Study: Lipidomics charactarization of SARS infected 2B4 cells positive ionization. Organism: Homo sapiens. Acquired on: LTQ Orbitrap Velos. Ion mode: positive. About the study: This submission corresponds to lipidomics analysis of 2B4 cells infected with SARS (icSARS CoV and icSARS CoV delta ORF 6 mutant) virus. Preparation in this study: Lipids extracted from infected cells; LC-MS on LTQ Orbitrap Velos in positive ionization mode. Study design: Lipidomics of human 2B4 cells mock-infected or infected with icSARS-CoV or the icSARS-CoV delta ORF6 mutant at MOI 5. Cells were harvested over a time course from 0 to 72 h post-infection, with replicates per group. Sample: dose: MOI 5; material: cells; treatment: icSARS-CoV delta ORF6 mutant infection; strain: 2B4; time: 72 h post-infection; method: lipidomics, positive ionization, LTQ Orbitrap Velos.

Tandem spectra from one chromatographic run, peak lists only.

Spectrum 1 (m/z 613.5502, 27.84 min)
```text
203.1201, 33;
253.2395, 11;
269.1896, 100;
271.2152, 15;
287.1931, 26;
309.2362, 25;
327.2569, 57;
381.3208, 14;
557.3154, 36;
595.3402, 24
```

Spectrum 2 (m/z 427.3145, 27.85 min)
```text
327.2204, 100;
328.1985, 3;
345.2346, 5;
370.3929, 1;
371.2525, 10;
381.3217, 2;
397.3097, 13;
408.4482, 2;
409.3182, 21;
410.3116, 2
```

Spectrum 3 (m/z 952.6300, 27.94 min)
```text
654.2874, 16;
655.3763, 19;
692.4446, 13;
710.3942, 54;
711.3732, 67;
749.5190, 19;
766.4821, 62;
767.4214, 100;
823.5427, 14;
934.6448, 13
```

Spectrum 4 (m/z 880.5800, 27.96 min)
```text
184.1157, 19;
283.0399, 12;
570.4382, 14;
605.6149, 45;
621.6143, 32;
695.6036, 12;
793.5346, 18;
845.7084, 15;
862.5720, 100;
863.6014, 19
```

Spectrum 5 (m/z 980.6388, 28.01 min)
```text
720.5308, 14;
747.4897, 16;
785.5393, 43;
803.4604, 42;
841.6017, 100;
859.5406, 40;
897.5715, 90;
915.7089, 23;
931.5991, 15;
962.7560, 21
```

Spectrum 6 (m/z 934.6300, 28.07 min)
```text
527.3563, 5;
637.3675, 6;
693.3907, 22;
731.4556, 20;
749.4171, 100;
787.5975, 13;
805.4351, 27;
843.6478, 9;
861.4890, 7;
899.7194, 12
```

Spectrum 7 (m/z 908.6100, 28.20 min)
```text
283.0494, 22;
626.5325, 15;
647.6314, 16;
648.5530, 100;
650.6810, 18;
852.5081, 11;
872.7469, 13;
879.5685, 19;
890.6082, 72;
891.7522, 19
```

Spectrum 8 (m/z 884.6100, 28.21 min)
```text
184.0379, 12;
282.9752, 24;
508.3964, 22;
624.6046, 27;
625.6047, 21;
848.5302, 14;
849.6745, 12;
855.5529, 16;
866.6259, 100;
867.6503, 17
```

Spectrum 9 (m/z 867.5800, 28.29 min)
```text
184.1129, 11;
607.5814, 10;
627.6233, 11;
656.6006, 18;
682.6555, 15;
729.6320, 13;
769.6262, 12;
831.6530, 8;
849.5865, 100;
850.4985, 17
```

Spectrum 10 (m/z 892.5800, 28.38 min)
```text
501.1818, 26;
557.2679, 28;
651.3002, 20;
689.3898, 23;
707.3273, 76;
745.4567, 46;
763.3995, 100;
801.5172, 24;
819.4386, 55;
857.5987, 12
```

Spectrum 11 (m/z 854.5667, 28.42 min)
```text
183.9950, 24;
655.6122, 47;
669.6309, 24;
713.7273, 8;
794.5895, 16;
818.7371, 15;
819.6426, 14;
835.7542, 21;
836.6447, 100;
837.6116, 48
```

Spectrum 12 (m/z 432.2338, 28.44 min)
```text
311.2405, 28;
320.9939, 12;
322.8832, 13;
363.2412, 20;
375.2134, 10;
376.2228, 13;
397.3009, 41;
413.4840, 27;
414.3361, 41;
415.1934, 100
```

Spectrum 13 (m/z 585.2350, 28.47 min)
```text
211.1425, 22;
339.9832, 14;
566.8749, 3;
568.1799, 100
```

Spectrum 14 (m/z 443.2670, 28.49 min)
```text
275.0808, 6;
331.1429, 58;
387.2047, 100;
443.2670, 55
```

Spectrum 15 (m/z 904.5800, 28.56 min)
```text
298.9156, 41;
605.6932, 8;
644.6280, 8;
799.6651, 5;
819.6811, 6;
850.5452, 7;
868.6517, 7;
886.7066, 60;
887.6821, 100;
904.5913, 30
```

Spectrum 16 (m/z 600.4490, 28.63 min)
```text
204.1353, 4;
269.2601, 12;
270.1956, 9;
313.2526, 100;
314.2397, 87;
488.4035, 4;
543.3058, 9;
544.3529, 43;
582.4062, 22;
583.4278, 19
```

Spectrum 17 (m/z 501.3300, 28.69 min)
```text
191.1416, 100;
388.2079, 29;
389.2122, 42;
401.1766, 24;
427.2364, 16;
444.2706, 30;
445.2751, 85;
463.2909, 15;
465.2879, 18;
471.3763, 17
```

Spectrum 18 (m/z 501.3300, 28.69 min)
```text
191.0948, 5;
443.3016, 13;
444.2917, 100;
445.2658, 91;
463.3109, 1;
465.2993, 1;
483.3336, 1;
501.3369, 5
```

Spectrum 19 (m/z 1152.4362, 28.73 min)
```text
329.2638, 26;
666.7772, 34;
792.6085, 32;
825.7688, 26;
887.6413, 31;
1096.6461, 42;
1116.8917, 40;
1133.9886, 54;
1134.7969, 100;
1136.2555, 36
```

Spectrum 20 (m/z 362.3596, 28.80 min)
```text
91.0543, 5;
119.0844, 13;
165.0883, 4;
245.1496, 7;
249.0716, 4;
251.0446, 100;
269.2997, 6;
270.3044, 7;
307.1074, 25;
327.2265, 78
```

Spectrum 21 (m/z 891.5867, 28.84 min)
```text
539.3851, 10;
607.4344, 10;
611.4312, 8;
630.5717, 10;
631.6581, 98;
706.7104, 44;
855.6640, 18;
862.7714, 24;
873.6797, 100;
874.5933, 17
```

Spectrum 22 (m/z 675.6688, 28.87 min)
```text
94.0707, 5;
154.9252, 5;
184.0716, 100;
185.0754, 27;
186.0756, 11;
267.1148, 6;
384.4526, 6;
443.2481, 7;
531.1452, 6;
609.8418, 5
```

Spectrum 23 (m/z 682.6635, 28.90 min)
```text
264.3217, 36;
458.5322, 23;
502.7306, 30;
520.4995, 15;
547.0818, 15;
548.5256, 34;
626.4842, 22;
664.5445, 100;
665.4958, 51;
666.4158, 14
```

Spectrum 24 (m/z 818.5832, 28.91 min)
```text
184.0089, 15;
607.6202, 1;
633.6031, 14;
676.4926, 4;
782.6104, 2;
784.6340, 42;
800.6074, 100;
801.4978, 7
```

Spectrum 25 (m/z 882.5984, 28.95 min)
```text
283.0287, 46;
572.4420, 26;
622.5612, 100;
623.5930, 18;
697.5784, 19;
795.5756, 17;
846.4609, 20;
847.6476, 23;
864.4327, 90;
865.2319, 54
```

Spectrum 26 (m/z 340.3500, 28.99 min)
```text
213.1914, 2;
227.1964, 3;
241.2166, 3;
255.2409, 3;
269.2504, 3;
283.2610, 4;
304.2952, 54;
305.2775, 4;
322.2946, 100;
323.2514, 7
```

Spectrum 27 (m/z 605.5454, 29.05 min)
```text
135.0391, 6;
149.0720, 6;
151.0762, 6;
247.1706, 20;
249.1851, 7;
265.1938, 100;
267.2041, 39;
321.2191, 21;
531.5383, 15;
549.3953, 8
```

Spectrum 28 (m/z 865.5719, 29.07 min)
```text
184.0673, 8;
605.5765, 27;
654.5941, 17;
679.6253, 10;
680.5920, 100;
681.3929, 9;
805.6506, 10;
829.4467, 11;
847.6075, 67;
848.7509, 15
```

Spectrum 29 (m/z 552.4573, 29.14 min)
```text
195.0833, 1;
281.1571, 2;
298.3130, 11;
342.2121, 1;
534.4917, 32;
535.5402, 1;
552.4648, 100
```

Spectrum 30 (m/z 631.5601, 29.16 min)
```text
267.2056, 27;
273.1904, 23;
291.2001, 44;
293.2248, 15;
341.2649, 100;
342.2630, 34;
343.2606, 13;
347.2586, 72;
557.5340, 24;
613.3904, 24
```

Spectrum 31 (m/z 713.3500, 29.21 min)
```text
577.5344, 4;
578.4791, 12;
579.4753, 29;
650.3302, 8;
657.3823, 8;
678.3493, 3;
683.5634, 3;
695.7311, 23;
696.3348, 100;
696.9387, 3
```

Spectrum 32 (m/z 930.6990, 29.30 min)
```text
286.9274, 55;
299.0407, 24;
631.6141, 27;
670.5013, 40;
721.4280, 24;
769.1243, 20;
846.6674, 19;
881.4448, 20;
912.7592, 100;
926.7650, 35
```

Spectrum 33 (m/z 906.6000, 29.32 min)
```text
645.5991, 37;
646.5040, 52;
847.3837, 18;
850.6011, 13;
851.2773, 12;
860.6541, 20;
871.8386, 15;
885.1995, 15;
888.6289, 100;
889.7052, 38
```

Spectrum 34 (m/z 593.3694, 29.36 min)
```text
459.1897, 15;
519.3510, 11;
536.4669, 13;
537.3473, 100;
547.4610, 42;
557.4315, 11;
575.4884, 73;
576.4370, 13;
584.8953, 52;
585.5883, 25
```

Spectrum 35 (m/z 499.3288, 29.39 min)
```text
331.1432, 4;
387.2050, 43;
443.2674, 100;
499.3297, 79
```

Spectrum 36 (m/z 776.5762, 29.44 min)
```text
184.0157, 49;
185.0838, 1;
419.3231, 3;
577.5486, 8;
591.5591, 72;
742.6693, 2;
758.5908, 100;
759.2942, 5
```

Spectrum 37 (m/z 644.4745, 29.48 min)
```text
132.0519, 100;
267.2112, 7;
285.2245, 8;
341.2744, 20;
355.3312, 10;
359.3187, 25;
609.5640, 8;
625.7673, 7;
626.5610, 26;
627.4608, 32
```

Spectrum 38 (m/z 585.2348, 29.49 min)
```text
211.1110, 21;
297.1940, 3;
298.2358, 3;
299.2947, 2;
339.9483, 14;
528.3460, 2;
529.3273, 18;
566.5876, 5;
568.0911, 100;
568.7739, 2
```

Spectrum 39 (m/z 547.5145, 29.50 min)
```text
209.1885, 2;
210.1502, 100;
227.1725, 33;
505.3593, 1;
512.5102, 3;
513.4847, 2;
529.5851, 4;
530.5016, 80;
531.3585, 2;
547.5139, 5
```

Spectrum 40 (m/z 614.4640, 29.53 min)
```text
269.2431, 14;
270.2908, 6;
327.2747, 43;
328.3244, 25;
481.3799, 7;
513.3452, 8;
558.4199, 15;
579.4022, 17;
596.2811, 46;
597.3754, 100
```

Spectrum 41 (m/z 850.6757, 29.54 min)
```text
183.9976, 5;
457.2899, 6;
513.3503, 100;
513.9615, 4;
551.4979, 4;
577.5536, 5;
651.5724, 11;
665.6584, 6;
832.6030, 23;
833.5327, 4
```

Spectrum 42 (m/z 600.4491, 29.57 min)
```text
203.1820, 4;
269.1654, 10;
270.3001, 5;
313.2316, 100;
314.2561, 63;
513.3096, 21;
543.5309, 4;
544.3170, 9;
582.3516, 24;
583.4472, 24
```

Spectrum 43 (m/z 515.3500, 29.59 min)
```text
270.2768, 6;
333.2352, 9;
346.1620, 13;
347.1621, 13;
402.2244, 39;
403.2293, 57;
415.3137, 16;
433.3252, 11;
458.2866, 31;
459.2897, 100
```

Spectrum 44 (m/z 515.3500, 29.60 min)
```text
457.3788, 13;
458.3374, 100;
459.2661, 81;
459.9330, 4
```

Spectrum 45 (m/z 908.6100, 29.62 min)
```text
282.9429, 20;
570.3849, 11;
591.5236, 8;
626.5645, 12;
647.5843, 17;
648.5172, 100;
650.5495, 10;
873.7357, 13;
890.6118, 45;
891.7263, 21
```

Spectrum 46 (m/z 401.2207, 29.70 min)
```text
129.0383, 2;
201.0655, 1;
289.1203, 2;
298.3095, 4;
299.2897, 2;
345.1799, 100;
365.3286, 2;
383.3246, 7
```

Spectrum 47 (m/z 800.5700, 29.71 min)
```text
183.9828, 76;
464.3233, 10;
482.3206, 6;
580.4046, 22;
615.5616, 14;
620.4276, 7;
764.5594, 9;
766.6118, 10;
782.5859, 100;
783.5362, 6
```

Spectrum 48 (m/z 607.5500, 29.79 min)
```text
265.2213, 73;
266.2055, 79;
267.2116, 51;
268.2245, 29;
298.2836, 100;
322.2550, 19;
342.3284, 18;
551.3712, 63;
589.4410, 29;
590.4739, 31
```

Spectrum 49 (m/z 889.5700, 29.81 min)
```text
282.9584, 26;
283.9734, 12;
505.2056, 13;
605.5468, 7;
607.6181, 13;
627.6078, 12;
628.6078, 18;
629.5557, 100;
704.5280, 7;
871.6556, 32
```

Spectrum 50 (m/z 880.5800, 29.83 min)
```text
184.0506, 19;
605.6392, 35;
621.6199, 50;
695.6099, 19;
737.6157, 8;
793.5278, 23;
844.6280, 11;
845.5959, 12;
862.5835, 100;
863.6583, 26
```

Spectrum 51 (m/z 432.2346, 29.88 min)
```text
311.2706, 40;
312.2784, 86;
313.2544, 17;
320.8988, 16;
322.8838, 13;
375.2052, 10;
376.2194, 14;
413.3885, 17;
414.3509, 33;
415.2149, 100
```

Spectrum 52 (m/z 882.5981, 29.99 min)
```text
184.0467, 15;
283.0270, 28;
621.6108, 21;
622.5267, 97;
623.6299, 24;
697.5445, 16;
795.5906, 23;
846.5178, 13;
864.5521, 100;
865.6130, 36
```

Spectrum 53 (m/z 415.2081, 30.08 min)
```text
119.0433, 100;
126.9862, 8;
133.0010, 5;
171.0894, 7;
247.0479, 3;
270.2484, 10;
277.0505, 7;
279.0984, 3;
295.0750, 29;
397.2930, 3
```

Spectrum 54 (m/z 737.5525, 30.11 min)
```text
183.9834, 100;
184.9725, 20;
263.1990, 19;
475.2740, 22;
552.5127, 17;
601.5784, 23;
639.5887, 13;
681.4534, 19;
719.4733, 73;
720.3976, 23
```

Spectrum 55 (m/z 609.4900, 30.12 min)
```text
237.1105, 4;
281.1362, 4;
298.3082, 98;
299.3115, 39;
337.1983, 7;
338.2015, 3;
553.3025, 2;
590.4728, 6;
591.4767, 7;
609.4871, 100
```

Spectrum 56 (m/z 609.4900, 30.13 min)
```text
281.1245, 2;
298.3015, 100;
299.2903, 37;
337.2062, 5;
338.1860, 2;
371.0641, 3;
553.3586, 10;
590.5262, 17;
591.5247, 19;
592.4718, 1
```

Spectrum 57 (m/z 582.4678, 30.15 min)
```text
298.2576, 64;
299.2501, 5;
316.2790, 55;
354.2747, 5;
372.2798, 100;
373.2927, 66;
456.4007, 4;
526.2535, 17;
564.4439, 75;
565.4372, 14
```

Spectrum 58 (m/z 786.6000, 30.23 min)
```text
184.0188, 100;
184.9202, 3;
504.3039, 2;
520.3490, 2;
522.3613, 8;
601.5513, 28;
632.6638, 8;
645.5549, 6;
768.6066, 45;
769.5300, 6
```

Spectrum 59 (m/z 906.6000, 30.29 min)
```text
184.0411, 13;
605.7357, 10;
646.5656, 45;
740.1465, 9;
821.6145, 14;
847.6464, 14;
862.5557, 10;
870.7464, 15;
888.6475, 100;
889.7990, 26
```

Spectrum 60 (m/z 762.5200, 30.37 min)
```text
184.0044, 28;
185.0387, 5;
405.3916, 3;
563.6285, 2;
577.5579, 100;
605.5743, 3;
621.5583, 2;
744.6083, 67;
745.2778, 4;
762.5306, 3
```
